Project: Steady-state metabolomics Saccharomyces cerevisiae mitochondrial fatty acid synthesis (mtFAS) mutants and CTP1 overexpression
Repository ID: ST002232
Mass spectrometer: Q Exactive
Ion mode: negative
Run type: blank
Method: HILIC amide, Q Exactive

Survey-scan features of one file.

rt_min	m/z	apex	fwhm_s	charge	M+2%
1.32	162.031	9.9e5	1	-	-
1.32	118.016	9.9e5	1	-	-
1.32	186.042	9.9e5	1	-	-
1.32	146.000	9.8e5	1	-	-
1.32	169.016	9.6e5	1	-	-
1.32	160.015	9.2e5	1	-	-
1.32	142.016	9.2e5	1	-	-
1.32	97.005	8.5e5	1	-	-
1.32	160.063	8.3e5	4	-	-
1.32	132.032	8.2e5	2	-	-
1.32	198.042	8.1e5	1	-	-
1.32	174.042	7.9e5	1	-	-
1.32	197.058	7.9e5	2	-	-
1.32	187.074	7.6e5	3	-	-
1.32	121.041	7.6e5	2	-	-
1.32	175.026	7.4e5	1	-	-
1.32	199.063	7.4e5	3	-	-
1.32	203.058	7.3e5	1	-	-
1.32	177.042	7.1e5	1	-	-
1.32	148.016	7.1e5	1	-	-
1.32	164.047	7.1e5	1	-	-
1.32	176.047	7.1e5	2	-	-
1.32	189.042	7.0e5	2	-	-
1.32	174.031	6.9e5	1	-	-
1.32	136.015	6.6e5	2	-	-
1.32	207.042	6.6e5	1	-	-
1.32	197.047	6.6e5	1	-	-
1.32	173.058	6.4e5	1	-	-
1.32	216.053	6.3e5	1	-	-
1.32	149.036	6.2e5	2	-	-
1.32	133.016	6.2e5	1	-	-
1.32	185.058	6.2e5	2	-	-
1.32	132.034	5.9e5	2	-	-
1.32	108.034	5.9e5	2	-	-
1.36	82.030	7.8e5	4	-	-
1.37	94.005	2.5e6	1	-	-
1.40	82.030	7.3e5	2	-	-
1.41	208.984	8.8e5	40	-	-
1.42	82.030	5.8e5	3	-	-
1.43	178.099	8.3e5	27	-	-
